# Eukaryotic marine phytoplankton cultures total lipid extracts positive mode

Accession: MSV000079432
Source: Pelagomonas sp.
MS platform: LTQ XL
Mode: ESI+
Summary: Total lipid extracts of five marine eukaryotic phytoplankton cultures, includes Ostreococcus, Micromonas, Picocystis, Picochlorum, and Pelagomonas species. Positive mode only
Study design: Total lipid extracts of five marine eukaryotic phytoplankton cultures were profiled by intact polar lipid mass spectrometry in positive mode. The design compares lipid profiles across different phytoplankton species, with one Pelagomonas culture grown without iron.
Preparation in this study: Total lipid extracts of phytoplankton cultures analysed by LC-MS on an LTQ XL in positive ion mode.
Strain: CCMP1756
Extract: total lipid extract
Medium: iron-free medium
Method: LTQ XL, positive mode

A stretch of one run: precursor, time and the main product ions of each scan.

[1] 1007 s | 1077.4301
MZ	Height
553.294	0.169
555.384	0.071
613.221	0.087
614.285	0.672
615.304	0.197
645.265	0.053
797.910	0.077
799.199	0.124
892.433	1.000
893.417	0.244

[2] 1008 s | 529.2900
MZ	Height
176.977	0.118
209.084	0.110
247.253	0.138
291.311	0.447
315.270	0.156
317.253	0.095
335.229	0.415
403.243	1.000
441.259	0.076
485.224	0.092

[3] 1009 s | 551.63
MZ	Height
199.098	0.176
271.181	0.181
287.210	0.337
298.322	0.637
425.255	1.000
426.293	0.245
465.275	0.984
466.301	0.208
495.280	0.204
533.318	0.169

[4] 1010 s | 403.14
MZ	Height
120.988	0.241
133.045	0.329
164.995	0.554
177.064	0.251
191.100	0.102
209.076	1.000
221.113	0.096
297.042	0.100
315.179	0.224
359.198	0.207

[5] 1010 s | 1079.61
MZ	Height
553.284	0.132
613.175	0.070
614.327	0.442
615.295	0.373
616.367	0.174
799.216	0.134
892.458	1.000
893.443	0.706
894.383	0.369
895.440	0.105

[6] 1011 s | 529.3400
MZ	Height
177.065	0.125
208.988	0.119
247.235	0.175
291.281	0.547
315.256	0.155
335.224	0.404
359.260	0.090
403.189	1.000
441.224	0.102
485.359	0.148

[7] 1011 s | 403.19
MZ	Height
121.008	0.262
133.058	0.361
165.001	0.634
177.125	0.366
209.089	1.000
221.071	0.124
235.114	0.100
297.090	0.128
315.267	0.165
359.313	0.174

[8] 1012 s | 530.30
MZ	Height
177.033	0.159
248.261	0.215
291.271	0.312
292.269	0.562
316.310	0.163
335.081	0.210
336.199	0.532
403.279	0.716
404.268	1.000
486.296	0.141

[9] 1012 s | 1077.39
MZ	Height
553.273	0.108
555.331	0.052
613.175	0.054
614.284	0.485
615.365	0.096
797.878	0.058
799.234	0.089
892.436	1.000
893.460	0.085
923.389	0.068

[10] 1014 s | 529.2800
MZ	Height
177.090	0.117
209.127	0.149
247.170	0.162
279.146	0.087
291.240	0.553
315.240	0.171
317.252	0.091
335.173	0.409
403.187	1.000
485.349	0.096

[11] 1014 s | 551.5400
MZ	Height
199.139	0.120
271.212	0.203
287.261	0.320
298.350	0.650
425.317	0.909
426.340	0.179
465.361	1.000
466.408	0.266
495.425	0.185
533.495	0.201

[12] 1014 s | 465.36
MZ	Height
185.779	0.201
199.153	0.402
215.254	0.347
215.889	0.289
243.114	0.243
271.257	0.570
287.208	1.000
303.140	0.521
315.359	0.242
331.207	0.256

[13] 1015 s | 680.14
MZ	Height
441.942	0.258
442.976	0.510
619.043	0.616
619.851	0.154
620.906	0.198
623.377	0.376
660.767	0.313
661.483	1.000
662.559	0.442
667.803	0.167

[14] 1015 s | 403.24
MZ	Height
120.931	0.221
133.071	0.357
165.038	0.541
177.060	0.235
191.087	0.088
209.083	1.000
221.012	0.085
296.903	0.091
315.217	0.158
359.268	0.159

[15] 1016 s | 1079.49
MZ	Height
553.281	0.094
555.326	0.061
613.175	0.067
614.272	0.366
615.294	0.294
616.301	0.140
799.202	0.086
892.484	1.000
893.454	0.718
894.425	0.323

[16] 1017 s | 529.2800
MZ	Height
177.152	0.118
209.020	0.135
247.187	0.189
291.233	0.456
315.204	0.140
317.239	0.087
335.217	0.382
403.225	1.000
441.301	0.098
485.404	0.088

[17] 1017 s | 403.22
MZ	Height
121.015	0.206
132.995	0.220
165.057	0.540
177.138	0.312
209.039	1.000
253.026	0.113
279.219	0.076
296.987	0.140
315.222	0.279
359.136	0.169

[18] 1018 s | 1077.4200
MZ	Height
553.268	0.096
555.326	0.056
613.136	0.052
614.302	0.482
615.289	0.158
645.201	0.038
799.198	0.070
892.377	1.000
893.415	0.158
923.399	0.062

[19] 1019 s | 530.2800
MZ	Height
177.033	0.120
248.270	0.184
291.248	0.288
292.310	0.598
335.176	0.215
336.182	0.456
403.215	0.456
404.202	1.000
442.376	0.148
486.341	0.177

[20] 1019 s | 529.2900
MZ	Height
177.083	0.133
209.042	0.132
247.264	0.181
291.269	0.428
315.162	0.140
335.122	0.404
359.130	0.081
403.171	1.000
441.240	0.100
485.228	0.113

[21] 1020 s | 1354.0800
MZ	Height
1023.386	0.502
1073.458	0.439
1270.872	0.635
1296.326	0.943
1317.117	0.601
1321.984	0.541
1333.982	0.583
1334.736	1.000
1335.904	0.926
1338.943	0.470

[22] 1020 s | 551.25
MZ	Height
199.039	0.098
271.282	0.158
287.232	0.300
298.327	0.600
425.246	0.624
426.314	0.161
465.293	1.000
466.269	0.206
495.368	0.155
533.362	0.157

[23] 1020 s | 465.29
MZ	Height
155.048	0.246
183.153	0.382
199.170	1.000
227.093	0.284
243.220	0.500
271.214	0.498
287.217	0.990
288.273	0.245
303.231	0.178
331.349	0.343

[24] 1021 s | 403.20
MZ	Height
121.027	0.281
133.001	0.372
164.972	0.603
176.995	0.258
209.085	1.000
211.159	0.090
221.021	0.109
296.996	0.106
315.148	0.211
359.164	0.210

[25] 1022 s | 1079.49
MZ	Height
553.277	0.078
613.190	0.058
614.299	0.375
615.286	0.294
616.292	0.137
799.244	0.077
892.423	1.000
893.475	0.707
894.427	0.384
923.415	0.062

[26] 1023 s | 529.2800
MZ	Height
177.070	0.134
209.096	0.142
247.224	0.196
291.287	0.468
315.211	0.152
317.241	0.089
335.220	0.437
403.172	1.000
441.160	0.089
485.360	0.111

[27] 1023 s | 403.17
MZ	Height
121.031	0.217
132.999	0.308
165.028	0.510
177.054	0.304
191.067	0.088
209.068	1.000
221.137	0.090
297.097	0.104
315.191	0.201
359.226	0.120

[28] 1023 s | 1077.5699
MZ	Height
553.292	0.112
555.331	0.048
613.163	0.058
614.309	0.466
615.277	0.240
797.833	0.059
799.284	0.074
892.429	1.000
893.445	0.427
923.381	0.046

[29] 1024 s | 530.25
MZ	Height
177.012	0.140
248.264	0.161
291.208	0.248
292.308	0.616
316.230	0.120
335.150	0.245
336.279	0.541
403.196	0.541
404.240	1.000
486.307	0.140

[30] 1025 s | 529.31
MZ	Height
177.114	0.137
209.022	0.109
247.239	0.175
291.238	0.496
315.235	0.130
317.256	0.096
335.214	0.427
403.203	1.000
441.236	0.088
485.324	0.093

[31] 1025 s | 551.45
MZ	Height
199.094	0.090
271.242	0.126
287.199	0.217
298.373	1.000
425.268	0.463
426.219	0.095
465.298	0.721
466.382	0.161
495.322	0.162
533.300	0.123

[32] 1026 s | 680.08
MZ	Height
441.990	0.384
443.067	0.491
567.107	0.164
598.288	0.171
599.458	0.433
619.083	0.578
620.097	0.193
623.270	0.383
660.555	0.339
661.506	1.000

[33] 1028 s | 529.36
MZ	Height
177.105	0.127
209.041	0.139
247.266	0.198
291.319	0.500
315.213	0.155
317.276	0.109
335.175	0.453
403.179	1.000
441.319	0.099
485.332	0.099

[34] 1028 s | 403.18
MZ	Height
120.995	0.193
133.033	0.283
165.069	0.548
177.033	0.240
191.172	0.098
209.008	1.000
221.094	0.135
297.132	0.099
315.118	0.180
359.305	0.155

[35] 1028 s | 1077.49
MZ	Height
553.296	0.121
555.266	0.057
583.289	0.058
613.267	0.069
614.326	0.545
615.320	0.205
799.239	0.076
891.739	0.080
892.431	1.000
893.425	0.274

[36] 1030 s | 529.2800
MZ	Height
177.089	0.127
209.118	0.131
247.302	0.172
279.124	0.091
291.265	0.506
315.233	0.138
317.163	0.088
335.174	0.463
403.170	1.000
485.330	0.115

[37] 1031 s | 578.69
MZ	Height
270.313	0.035
298.362	0.902
326.400	1.000
327.378	0.258
409.211	0.099
410.200	0.022
559.298	0.034
560.330	0.074
561.316	0.030
562.158	0.022

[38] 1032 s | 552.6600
MZ	Height
199.109	0.025
287.099	0.053
297.359	0.036
298.334	0.700
299.353	1.000
425.299	0.087
426.314	0.037
465.269	0.158
466.184	0.033
495.312	0.030

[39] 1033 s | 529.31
MZ	Height
177.032	0.124
209.155	0.130
247.254	0.200
291.292	0.519
315.251	0.134
317.201	0.104
335.225	0.449
359.265	0.093
403.163	1.000
485.231	0.123

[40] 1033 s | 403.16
MZ	Height
121.073	0.307
133.003	0.293
165.002	0.471
177.029	0.186
191.177	0.116
209.081	1.000
220.975	0.084
279.209	0.095
315.207	0.141
359.130	0.100

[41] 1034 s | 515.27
MZ	Height
177.027	0.081
209.135	0.073
233.218	0.117
277.297	0.336
279.122	0.097
315.257	0.113
321.268	0.297
359.298	0.077
403.218	1.000
471.274	0.096

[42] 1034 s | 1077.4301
MZ	Height
553.290	0.110
555.345	0.048
613.368	0.072
614.320	0.479
615.295	0.134
797.756	0.082
799.245	0.076
892.421	1.000
893.459	0.132
923.461	0.055

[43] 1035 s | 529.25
MZ	Height
177.067	0.115
209.083	0.090
247.287	0.233
291.197	0.478
315.162	0.136
317.202	0.133
335.224	0.404
359.162	0.093
403.193	1.000
485.178	0.111

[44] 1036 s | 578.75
MZ	Height
270.243	0.024
298.334	1.000
354.311	0.033
355.211	0.023
409.247	0.071
559.404	0.022
560.367	0.079
561.425	0.059
578.751	0.064

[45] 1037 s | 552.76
MZ	Height
296.355	0.029
297.322	0.031
298.358	0.756
299.375	1.000
425.401	0.020
465.361	0.025

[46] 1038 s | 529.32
MZ	Height
177.070	0.135
209.066	0.157
247.236	0.232
291.224	0.574
315.140	0.166
317.297	0.103
335.154	0.492
403.199	1.000
441.242	0.111
485.260	0.129

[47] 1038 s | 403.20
MZ	Height
121.015	0.241
132.970	0.363
165.045	0.703
177.072	0.284
191.135	0.102
209.081	1.000
221.110	0.105
296.985	0.161
315.236	0.211
359.316	0.159

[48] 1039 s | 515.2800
MZ	Height
177.090	0.087
209.019	0.107
233.208	0.123
277.261	0.342
279.114	0.064
315.147	0.130
321.229	0.311
403.201	1.000
427.252	0.067
471.331	0.069

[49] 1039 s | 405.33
MZ	Height
117.031	0.422
118.999	0.501
130.955	1.000
132.989	0.779
145.048	0.401
157.009	0.421
159.014	0.437
210.134	0.452
334.326	0.794
387.338	0.613

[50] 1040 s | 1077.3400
MZ	Height
553.330	0.077
613.159	0.049
614.287	0.455
615.300	0.104
690.926	0.068
706.969	0.072
797.776	0.147
799.084	0.087
892.382	1.000
893.485	0.085

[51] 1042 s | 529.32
MZ	Height
177.125	0.112
209.118	0.141
247.227	0.203
291.312	0.561
315.225	0.146
317.252	0.131
335.160	0.471
403.197	1.000
441.264	0.094
485.280	0.141

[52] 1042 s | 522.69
MZ	Height
268.318	0.038
270.297	0.820
298.291	1.000
353.102	0.020

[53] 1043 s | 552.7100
MZ	Height
296.326	0.031
299.357	1.000

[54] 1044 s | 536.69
MZ	Height
284.316	0.783
298.372	1.000
299.365	0.165
518.367	0.036
536.684	0.040

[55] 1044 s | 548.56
MZ	Height
298.371	0.104
530.230	1.000
531.243	0.073

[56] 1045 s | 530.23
MZ	Height
209.144	0.110
248.272	0.150
291.260	0.215
292.251	0.445
335.159	0.193
336.238	0.423
403.160	0.441
404.273	1.000
442.188	0.168
486.368	0.129

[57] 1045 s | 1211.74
MZ	Height
857.139	0.560
858.194	0.226
913.287	0.966
914.284	0.357
969.209	1.000
970.337	0.297
1025.431	0.288
1192.686	0.290
1193.721	0.221
1194.437	0.203

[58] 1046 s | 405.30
MZ	Height
114.973	0.437
117.023	0.659
129.052	0.476
131.043	1.000
132.991	0.405
144.943	0.646
171.089	0.429
210.103	0.383
334.227	0.572
387.262	0.524

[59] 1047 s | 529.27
MZ	Height
177.022	0.131
209.145	0.132
247.308	0.178
291.253	0.522
315.148	0.158
317.264	0.100
335.194	0.447
403.268	1.000
441.190	0.101
485.263	0.133

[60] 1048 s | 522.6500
MZ	Height
270.292	0.815
271.340	0.111
298.317	1.000

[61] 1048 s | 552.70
MZ	Height
298.315	0.892
299.328	1.000

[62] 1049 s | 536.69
MZ	Height
282.302	0.043
284.344	1.000
296.315	0.026
518.656	0.033

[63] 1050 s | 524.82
MZ	Height
269.318	0.031
270.305	0.857
271.309	1.000

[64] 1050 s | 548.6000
MZ	Height
475.109	0.025
530.301	1.000
531.350	0.170

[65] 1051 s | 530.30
MZ	Height
177.088	0.128
248.287	0.157
291.340	0.256
292.264	0.397
335.071	0.246
336.158	0.479
403.206	0.579
404.241	1.000
442.208	0.128
486.326	0.140

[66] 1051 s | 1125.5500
MZ	Height
423.400	0.070
571.440	0.057
733.453	1.000
734.478	0.316
735.584	0.137
1061.486	0.093
1062.562	0.060
1063.645	0.046

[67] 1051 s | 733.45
MZ	Height
217.132	0.428
221.158	0.211
239.149	0.240
267.237	0.213
309.343	0.154
311.228	0.198
351.260	0.167
423.356	0.460
571.496	1.000
687.475	0.134

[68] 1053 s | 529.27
MZ	Height
177.123	0.130
209.127	0.138
247.232	0.254
291.281	0.505
315.230	0.170
317.212	0.114
335.223	0.501
359.263	0.123
403.209	1.000
485.363	0.098

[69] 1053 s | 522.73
MZ	Height
270.312	0.827
271.331	0.145
298.362	1.000

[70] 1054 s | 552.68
MZ	Height
271.298	0.052
287.213	0.053
297.719	1.000
301.375	0.046
326.015	0.058
327.356	0.116
465.270	0.051
495.417	0.051
496.453	0.044
542.932	0.047

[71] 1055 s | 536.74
MZ	Height
270.319	0.036
284.353	0.855
298.354	1.000
299.368	0.181

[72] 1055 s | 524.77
MZ	Height
270.285	0.821
271.312	1.000
297.371	0.076

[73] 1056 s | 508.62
MZ	Height
256.295	0.541
270.318	0.924
271.256	0.156
284.319	1.000
285.354	0.202
298.358	0.717
490.598	0.021

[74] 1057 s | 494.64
MZ	Height
242.231	0.137
270.292	1.000
298.330	0.232
439.258	0.084

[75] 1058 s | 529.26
MZ	Height
177.110	0.125
209.031	0.102
247.242	0.171
291.209	0.422
315.216	0.130
317.178	0.102
335.234	0.399
403.168	1.000
441.228	0.090
485.334	0.098

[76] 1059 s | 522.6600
MZ	Height
270.321	0.741
271.407	0.091
296.380	0.024
298.337	1.000
299.446	0.179

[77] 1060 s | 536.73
MZ	Height
282.322	0.047
284.316	1.000
285.312	0.157
298.327	0.995

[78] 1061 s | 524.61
MZ	Height
269.332	0.034
270.325	0.898
271.312	1.000
272.335	0.066

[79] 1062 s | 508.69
MZ	Height
254.291	0.022
256.288	0.510
270.333	0.896
271.315	0.135
284.321	1.000
298.365	0.750
299.350	0.123
508.696	0.076

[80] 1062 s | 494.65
MZ	Height
242.260	0.151
268.283	0.053
270.297	1.000
298.315	0.237
439.223	0.024

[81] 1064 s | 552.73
MZ	Height
296.336	1.000
305.294	0.188
326.661	0.262
371.311	0.349
397.077	0.287
425.357	0.168
465.425	0.620
495.262	0.178
534.430	0.340
535.224	0.161

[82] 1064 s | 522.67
MZ	Height
270.319	0.806
298.361	1.000
299.347	0.202

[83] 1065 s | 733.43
MZ	Height
217.020	0.297
239.188	0.297
311.292	0.272
319.351	0.306
337.304	0.248
351.334	0.477
393.332	0.266
423.219	0.710
443.482	0.310
571.452	1.000

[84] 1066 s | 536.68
MZ	Height
270.331	0.035
284.343	0.801
285.357	0.136
296.354	0.040
298.320	1.000
312.338	0.076
518.919	0.046

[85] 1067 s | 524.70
MZ	Height
270.277	0.638
271.309	0.771
298.347	0.678
299.353	1.000
300.358	0.111

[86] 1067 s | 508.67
MZ	Height
254.279	0.023
256.316	0.533
270.303	1.000
284.318	0.916
296.311	0.046
298.303	0.780

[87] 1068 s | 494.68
MZ	Height
242.284	0.204
268.266	0.046
270.277	1.000
271.318	0.167
298.355	0.255
494.679	0.025

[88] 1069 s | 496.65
MZ	Height
242.219	0.211
243.309	0.206
244.292	0.022
270.299	1.000
298.324	0.257
439.234	0.043

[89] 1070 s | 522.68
MZ	Height
270.274	0.802
271.340	0.176
296.349	0.035
298.357	1.000

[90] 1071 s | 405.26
MZ	Height
117.035	0.571
118.974	0.485
129.044	0.594
130.968	1.000
133.088	0.436
144.987	0.537
159.090	0.355
173.166	0.353
334.230	0.853
387.275	0.361

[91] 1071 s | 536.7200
MZ	Height
281.139	0.031
282.238	0.069
284.308	0.830
298.345	1.000
299.355	0.191
312.362	0.057
444.381	0.031
503.071	0.021
518.779	0.059

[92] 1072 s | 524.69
MZ	Height
268.316	0.031
270.287	0.607
271.275	0.659
298.357	0.673
299.333	1.000

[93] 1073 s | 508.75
MZ	Height
249.049	0.028
256.273	0.630
271.324	0.188
282.312	0.049
283.256	0.021
284.356	1.000
298.342	0.771
312.302	0.032

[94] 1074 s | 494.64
MZ	Height
268.304	0.042
270.265	1.000
298.313	0.275

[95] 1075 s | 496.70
MZ	Height
242.252	0.241
243.279	0.229
244.272	0.020
271.315	1.000
299.353	0.442
439.291	0.044

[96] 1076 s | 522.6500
MZ	Height
268.225	0.043
270.301	0.753
298.336	1.000

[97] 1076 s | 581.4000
MZ	Height
177.077	0.284
221.052	0.188
265.015	0.185
283.239	0.123
299.222	0.516
327.210	0.123
343.120	0.496
371.270	1.000
493.375	0.265
537.313	0.288

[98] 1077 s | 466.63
MZ	Height
242.287	0.651
243.295	0.105
268.279	0.040
270.270	1.000
298.336	0.078
383.306	0.199
384.258	0.043

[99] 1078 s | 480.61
MZ	Height
256.280	0.882
257.283	0.141
268.321	0.071
270.316	1.000
284.316	0.432
285.277	0.092
419.111	0.038
442.034	0.270
443.059	0.100
463.399	0.043

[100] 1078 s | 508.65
MZ	Height
249.184	0.022
256.229	0.585
270.314	1.000
282.332	0.083
284.298	0.961
298.303	0.796
337.297	0.030
353.374	0.025
491.429	0.025

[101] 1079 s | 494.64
MZ	Height
242.282	1.000
268.271	0.214
271.328	0.731
383.216	0.029
439.275	0.077
463.482	0.021

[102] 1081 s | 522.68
MZ	Height
268.261	0.028
270.320	0.803
298.329	1.000

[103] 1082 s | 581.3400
MZ	Height
177.111	0.195
221.011	0.212
265.112	0.220
283.118	0.141
299.250	0.513
327.307	0.120
343.099	0.585
371.236	1.000
493.354	0.320
537.392	0.263

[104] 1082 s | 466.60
MZ	Height
214.230	0.055
240.262	0.028
242.262	0.719
243.269	0.139
268.331	0.050
270.283	1.000
271.319	0.140
298.338	0.114
383.392	0.076

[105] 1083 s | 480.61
MZ	Height
242.279	0.398
256.297	1.000
268.264	0.047
284.331	0.597
285.338	0.114
298.331	0.162
442.036	0.371
442.996	0.086
461.273	0.068
462.167	0.050

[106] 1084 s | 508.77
MZ	Height
256.273	0.665
257.320	0.083
268.283	0.040
270.281	0.962
284.309	0.996
285.303	0.210
296.252	0.043
298.343	1.000
491.089	0.050
492.433	0.056

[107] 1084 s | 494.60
MZ	Height
243.269	0.031
270.310	1.000
298.327	0.339
439.233	0.039

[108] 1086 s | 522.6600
MZ	Height
270.288	0.760
271.330	0.105
298.299	1.000
299.358	0.185

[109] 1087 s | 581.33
MZ	Height
177.059	0.273
221.111	0.203
265.079	0.210
283.138	0.150
299.102	0.556
309.185	0.136
343.282	0.576
371.281	1.000
493.310	0.400
537.366	0.369

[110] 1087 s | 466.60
MZ	Height
214.225	0.044
240.263	0.030
242.253	0.756
268.220	0.030
270.318	1.000
298.360	0.141
383.277	0.059
384.260	0.020

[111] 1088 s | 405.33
MZ	Height
116.995	0.359
118.968	0.463
129.033	0.413
131.002	0.659
133.098	0.372
143.029	0.357
145.110	0.428
171.008	0.359
334.328	1.000
387.146	0.367

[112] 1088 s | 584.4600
MZ	Height
177.029	0.020
285.342	0.028
329.339	0.030
371.285	0.114
549.015	0.020
567.310	1.000
568.442	0.149

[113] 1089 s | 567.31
MZ	Height
177.091	0.254
221.017	0.178
265.161	0.188
285.134	0.392
309.184	0.087
327.242	0.136
329.108	0.459
371.221	1.000
479.435	0.285
523.317	0.250

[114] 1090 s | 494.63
MZ	Height
242.264	0.197
243.291	0.035
270.338	1.000
298.323	0.327
439.300	0.064

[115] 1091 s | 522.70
MZ	Height
270.270	0.718
298.271	1.000

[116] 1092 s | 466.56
MZ	Height
214.208	0.063
242.289	0.841
268.296	0.044
270.295	1.000
271.319	0.156
298.329	0.131
383.265	0.063
448.049	0.022

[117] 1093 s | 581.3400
MZ	Height
177.025	0.212
221.098	0.132
265.121	0.166
283.200	0.119
299.159	0.409
327.257	0.135
343.122	0.533
371.192	1.000
493.435	0.297
537.473	0.284

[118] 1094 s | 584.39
MZ	Height
285.069	0.027
329.186	0.041
371.200	0.102
567.319	1.000
568.385	0.135
